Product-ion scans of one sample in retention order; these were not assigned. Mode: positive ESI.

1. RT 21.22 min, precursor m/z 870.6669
ProductMz;intensity
147.9603;41
184.0733;1000
298.3178;44
309.2751;69
319.8889;42
353.7897;51
558.3735;52
570.0110;52
632.1615;42
812.5959;43

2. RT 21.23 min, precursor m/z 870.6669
ProductMz;intensity
184.0390;20
811.6277;68
812.5990;1000
834.5754;22

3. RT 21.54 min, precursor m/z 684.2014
ProductMz;intensity
149.0449;203
207.0325;134
221.0845;411
225.0431;176
281.0512;177
341.0179;1000
355.0702;488
359.0286;419
400.9849;146
429.0886;244

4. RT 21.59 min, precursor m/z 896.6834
ProductMz;intensity
554.4360;37
713.5836;23
811.6040;26
836.8649;72
837.6446;161
838.6953;1000
860.6473;29
861.7756;25

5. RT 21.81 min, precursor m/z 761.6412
ProductMz;intensity
184.0807;1000
185.0030;172
186.0201;21
742.6364;167
743.6138;43

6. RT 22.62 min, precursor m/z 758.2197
ProductMz;intensity
147.0656;294
149.0448;434
184.0734;394
221.0843;445
281.0511;1000
299.0617;401
341.0177;759
355.0701;372
359.0285;286
415.0367;437

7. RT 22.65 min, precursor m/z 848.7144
ProductMz;intensity
184.0732;154
283.2630;962
311.2941;1000

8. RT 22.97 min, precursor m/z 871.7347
ProductMz;intensity
633.3306;122
687.5677;61
688.5465;1000
811.8114;100
812.5909;594
813.6819;98
825.7729;79
836.7138;55
852.8532;51
853.6345;146

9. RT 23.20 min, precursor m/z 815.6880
ProductMz;intensity
184.0312;1000
185.0384;254
186.0052;54
796.6645;79
797.7026;234

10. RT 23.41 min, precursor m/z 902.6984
ProductMz;intensity
184.0028;1000
592.5500;80
603.5978;52
719.5875;61
841.5939;40
842.6294;413
843.5894;160
866.5004;42
867.8039;32
884.7321;40

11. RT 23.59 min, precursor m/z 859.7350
ProductMz;intensity
385.2989;173
386.2655;221
474.3742;1000
475.3858;983
621.4268;204
800.5847;175
823.6912;339
824.6282;201
840.8495;170
841.7283;633

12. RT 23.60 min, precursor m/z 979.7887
ProductMz;intensity
574.4938;242
599.5815;321
600.5428;164
823.7853;165
916.6347;184
920.7227;406
944.8498;1000
960.8836;201
961.7473;394
962.6888;138

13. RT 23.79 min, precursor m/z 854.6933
ProductMz;intensity
184.0447;1000
185.0320;42
592.5186;29
671.6813;24
794.6862;58
795.6490;118

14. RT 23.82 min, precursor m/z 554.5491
ProductMz;intensity
270.2941;529
283.2837;129
288.2952;12
298.3044;177
311.2962;496
554.5462;1000

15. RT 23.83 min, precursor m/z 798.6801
ProductMz;intensity
124.9997;50
184.0732;1000
185.0778;116
264.2674;77
428.2625;24
447.8989;24
456.1375;26
488.1917;23
658.0638;23
793.0702;26

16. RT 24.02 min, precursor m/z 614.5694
ProductMz;intensity
264.2014;70
313.2321;111
341.2959;164
368.3959;55
392.3838;134
415.3268;23
579.5120;214
596.4417;22
597.5329;85
614.5663;1000

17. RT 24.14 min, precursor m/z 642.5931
ProductMz;intensity
250.2534;119
262.2531;1000
264.2691;276
280.2658;124
355.2823;153
369.3000;965
383.3153;561
537.4873;487
551.4983;129
624.6166;197

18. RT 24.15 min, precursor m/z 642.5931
ProductMz;intensity
339.3654;199
340.3000;315
341.2692;436
342.3336;400
343.3745;273
369.2961;430
537.5858;381
607.5275;1000
624.5674;566
625.5428;798

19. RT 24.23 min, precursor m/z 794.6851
ProductMz;intensity
184.0735;364
252.2688;121
253.2723;47
264.2686;1000
265.2718;410
282.2793;111
283.2825;50
368.3892;22
617.6430;50
633.6371;32

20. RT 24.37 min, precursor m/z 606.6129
ProductMz;intensity
236.2375;557
237.2408;440
252.2693;134
264.2688;1000
265.2719;990
266.2844;672
282.2794;222
283.2825;226
340.3576;250
588.6077;406

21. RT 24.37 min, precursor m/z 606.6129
ProductMz;intensity
236.2851;145
237.2695;105
264.3245;306
265.2881;287
266.2768;122
340.3563;43
341.3416;36
575.6637;135
587.6692;1000
588.5889;506

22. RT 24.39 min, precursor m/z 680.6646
ProductMz;intensity
383.3584;218
407.3393;175
575.4347;173
604.5206;113
622.5524;306
624.3790;105
644.6365;106
661.6502;98
662.5775;1000
663.4716;480

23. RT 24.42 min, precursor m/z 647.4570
ProductMz;intensity
347.1779;22
348.1812;6
385.2304;12
403.2409;10
441.2929;109
442.2959;42
443.2999;5
591.3976;23
592.4016;12
647.4596;1000

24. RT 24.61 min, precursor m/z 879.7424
ProductMz;intensity
95.0853;52
184.0735;1000
339.2897;63
523.4509;91
541.4623;109
597.4877;255
598.4926;58
599.5049;55
615.4970;43
879.7436;482

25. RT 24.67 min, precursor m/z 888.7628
ProductMz;intensity
184.0735;352
236.2212;49
252.7369;50
624.6392;63
631.4912;120
797.5696;64
830.6018;146
851.6051;147
869.6158;866
870.6165;1000

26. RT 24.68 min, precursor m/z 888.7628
ProductMz;intensity
589.5307;342
590.5511;224
591.5204;360
603.5631;245
614.5141;219
615.5539;310
853.7922;370
869.6993;319
870.7828;431
871.7888;1000

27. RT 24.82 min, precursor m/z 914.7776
ProductMz;intensity
95.0848;544
184.0735;530
601.5184;482
615.4858;701
616.5109;467
617.5101;569
631.4838;645
856.6180;667
868.6163;724
896.6516;1000

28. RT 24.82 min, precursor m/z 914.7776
ProductMz;intensity
599.5699;117
601.4818;170
603.5777;113
614.4451;172
615.4799;281
616.4849;214
617.4905;440
879.6976;634
896.7265;199
897.6984;1000

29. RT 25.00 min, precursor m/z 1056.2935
ProductMz;intensity
281.0636;363
283.1572;280
355.0174;1000
356.0963;419
357.0428;551
429.1461;285
431.0727;282
503.1423;313
505.0577;341
1038.9619;385

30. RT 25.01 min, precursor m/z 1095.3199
ProductMz;intensity
756.6948;91
907.8746;124
964.0922;146
1011.5845;99
1036.8096;156
1037.9056;95
1076.0507;201
1076.9077;238
1077.7908;1000
1078.8286;735

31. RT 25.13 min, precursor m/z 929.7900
ProductMz;intensity
672.5828;72
796.5740;68
869.6732;170
870.7231;51
871.7142;105
893.6951;499
894.6756;74
910.6572;989
911.6513;1000
912.6397;620

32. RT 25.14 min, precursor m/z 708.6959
ProductMz;intensity
411.3588;353
435.3795;184
523.5126;197
549.4554;289
575.5448;198
632.7266;889
650.5329;1000
663.4870;239
690.5316;365
691.5381;344

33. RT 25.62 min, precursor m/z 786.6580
ProductMz;intensity
487.4205;64
499.4141;42
501.4217;115
513.4279;184
515.4789;27
527.4536;112
563.5219;1000
577.5637;29
769.7265;53

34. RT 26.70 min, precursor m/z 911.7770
ProductMz;intensity
96.0866;914
115.0398;779
115.9081;807
159.1084;857
205.1581;944
299.8555;873
407.4987;882
448.9182;889
560.1383;1000
636.4854;963

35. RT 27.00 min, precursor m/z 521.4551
ProductMz;intensity
121.0547;377
123.1231;331
135.0944;469
183.1689;324
209.1616;673
211.1807;580
237.2275;953
239.2274;561
265.2683;720
521.4627;1000

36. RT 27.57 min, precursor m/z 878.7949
ProductMz;intensity
577.4529;621
578.4737;877
579.4920;798
580.5056;712
597.4781;469
603.4821;668
604.4846;976
605.4981;746
623.4786;520
861.7172;1000

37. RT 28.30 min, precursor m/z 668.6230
ProductMz;intensity
243.1872;24
300.2431;25
368.3316;33
369.3401;327
370.3412;1000
371.3274;570
372.1255;35
560.8609;26
650.5473;57
651.6077;98

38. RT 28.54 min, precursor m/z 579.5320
ProductMz;intensity
123.0898;170
137.1279;217
151.1580;153
239.2514;1000
240.2214;222
249.2271;153
265.2667;409
266.2708;416
267.2608;666
579.5402;873

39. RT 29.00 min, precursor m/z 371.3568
ProductMz;intensity
204.2443;366
216.2183;404
230.2328;336
234.2563;391
243.2740;500
244.2077;1000
258.2441;680
260.2416;700
274.2724;553
288.2592;634

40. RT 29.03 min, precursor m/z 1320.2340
ProductMz;intensity
716.4803;200
979.0693;270
1008.9473;263
1067.2551;234
1266.9059;185
1280.0364;505
1281.1180;491
1284.3845;310
1301.9021;1000
1302.9592;478

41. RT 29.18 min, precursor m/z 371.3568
ProductMz;intensity
135.1022;415
161.1565;392
204.1817;382
216.1684;408
243.1823;411
244.2120;1000
258.2373;680
260.2308;603
274.2541;516
288.2252;611

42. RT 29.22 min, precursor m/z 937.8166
ProductMz;intensity
603.5218;62
625.5164;602
626.4885;44
627.5165;87
633.5596;127
653.5804;102
655.5589;975
656.4698;86
681.5774;86
937.8254;1000

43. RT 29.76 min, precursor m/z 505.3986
ProductMz;intensity
253.0222;234
281.1132;121
419.9480;227
445.1993;318
447.1338;565
469.3202;177
487.4529;931
488.4607;222
496.7687;1000
497.3888;374

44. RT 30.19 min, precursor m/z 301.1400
ProductMz;intensity
123.0964;39
171.0845;101
191.2127;92
240.2102;42
242.9442;45
244.9995;405
259.1968;42
273.2288;55
283.2216;150
301.1438;1000

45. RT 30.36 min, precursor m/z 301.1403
ProductMz;intensity
153.1065;124
171.1042;189
179.2094;96
188.9090;140
243.1282;146
245.1567;1000
270.0205;101
272.2884;125
283.1458;276
284.2035;158

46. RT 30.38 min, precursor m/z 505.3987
ProductMz;intensity
253.2157;157
389.1709;332
417.3451;158
421.1635;149
445.1728;174
447.1993;446
487.3557;868
496.7727;1000
497.4586;193
505.4040;414

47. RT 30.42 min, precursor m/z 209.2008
ProductMz;intensity
139.1347;204
149.0291;1000
153.1867;33
167.0107;524
182.1902;191
191.0154;866

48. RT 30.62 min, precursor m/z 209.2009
ProductMz;intensity
139.1048;166
149.0213;1000
153.1715;25
167.0057;485
182.2334;182
191.0142;831

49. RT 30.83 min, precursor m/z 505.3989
ProductMz;intensity
174.1547;177
253.0533;311
387.2744;159
423.1227;142
445.3078;451
447.2602;415
486.5702;193
487.4324;739
488.3180;505
496.8654;1000

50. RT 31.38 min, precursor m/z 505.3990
ProductMz;intensity
253.0411;168
389.0636;275
420.2401;183
445.1731;318
447.1886;310
469.3534;180
486.3399;197
487.3677;989
488.2510;200
496.9891;1000

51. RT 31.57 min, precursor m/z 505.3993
ProductMz;intensity
387.1758;135
389.1050;233
429.2509;125
445.2579;198
446.1089;155
447.1671;290
469.2271;219
487.4922;725
488.2392;263
496.7928;1000

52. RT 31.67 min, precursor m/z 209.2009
ProductMz;intensity
100.1252;45
139.1204;175
149.0072;1000
153.1995;37
167.0000;496
190.0919;41
191.0254;813

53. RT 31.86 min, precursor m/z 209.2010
ProductMz;intensity
100.0850;45
139.1308;181
149.0176;1000
153.1582;26
166.9706;548
182.1985;224
190.9961;896

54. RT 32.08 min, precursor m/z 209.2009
ProductMz;intensity
139.1049;144
148.9955;1000
153.1663;40
166.9934;486
191.0158;778

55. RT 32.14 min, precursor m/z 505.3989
ProductMz;intensity
387.0319;174
389.2109;160
420.0218;173
421.1049;151
445.2527;252
447.1085;268
487.2847;827
488.3455;395
496.8516;1000
497.4883;293

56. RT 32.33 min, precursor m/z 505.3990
ProductMz;intensity
253.0287;198
386.9811;180
419.9773;259
445.2419;330
447.1542;268
463.1623;190
486.4626;198
487.4359;1000
488.3698;231
496.8766;375

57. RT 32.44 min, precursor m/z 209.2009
ProductMz;intensity
139.1303;161
149.0070;1000
153.1602;33
167.0368;426
190.0887;28
191.0544;754

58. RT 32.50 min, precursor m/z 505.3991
ProductMz;intensity
252.9916;189
386.6902;222
445.1644;319
447.2170;311
469.1805;187
487.4001;1000
488.4360;155
496.1035;210
497.0546;870
505.3946;534

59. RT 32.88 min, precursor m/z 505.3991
ProductMz;intensity
253.0013;242
329.3161;178
420.8507;272
445.1568;297
446.0056;197
447.1203;567
463.2135;226
487.4357;878
488.3366;334
496.8185;1000

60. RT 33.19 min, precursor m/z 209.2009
ProductMz;intensity
100.0914;42
139.0952;167
148.9513;1000
153.1305;31
166.9366;510
182.1527;196
190.9844;885

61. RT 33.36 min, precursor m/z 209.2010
ProductMz;intensity
139.1194;181
149.0100;1000
166.1931;21
167.0534;501
182.2336;195
190.9818;806

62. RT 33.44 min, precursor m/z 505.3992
ProductMz;intensity
253.0779;106
386.9493;132
419.8834;125
445.2646;229
447.1360;265
447.7686;190
486.3675;203
487.3678;561
488.2953;131
496.9346;1000

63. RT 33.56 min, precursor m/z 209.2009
ProductMz;intensity
100.1106;30
139.1099;183
149.0463;1000
167.0071;522
182.2164;184
189.8017;25
191.0457;853

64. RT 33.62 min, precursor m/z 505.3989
ProductMz;intensity
253.0449;152
281.2168;137
329.2280;135
445.1889;458
447.1325;389
463.3966;145
469.3395;200
486.5188;180
487.4249;742
497.0716;1000

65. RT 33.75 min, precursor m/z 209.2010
ProductMz;intensity
139.1228;193
149.0297;1000
166.9881;476
182.2227;151
190.9976;837

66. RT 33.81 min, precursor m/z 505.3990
ProductMz;intensity
387.2769;152
389.1423;205
420.8646;106
445.0897;221
447.2054;282
460.7796;90
462.8062;106
469.5542;89
487.3975;431
497.0279;1000

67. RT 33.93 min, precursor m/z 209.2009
ProductMz;intensity
100.1393;56
139.0718;188
149.0286;1000
167.0630;405
182.1868;176
189.8424;27
190.9748;766

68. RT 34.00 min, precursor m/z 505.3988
ProductMz;intensity
329.1487;145
386.9151;193
388.9973;139
419.9793;318
445.3187;299
447.2027;477
463.2491;132
487.3102;1000
488.2657;228
496.9318;812

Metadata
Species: Homo sapiens
Study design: Plasma lipidomics of two patient cohorts sampled before and one hour after an intervention: exercise treadmill testing or a planned myocardial infarction. Each patient serves as their own control.
Extract: modified Folch chloroform/methanol
Method: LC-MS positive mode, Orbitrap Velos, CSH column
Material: plasma
Dataset: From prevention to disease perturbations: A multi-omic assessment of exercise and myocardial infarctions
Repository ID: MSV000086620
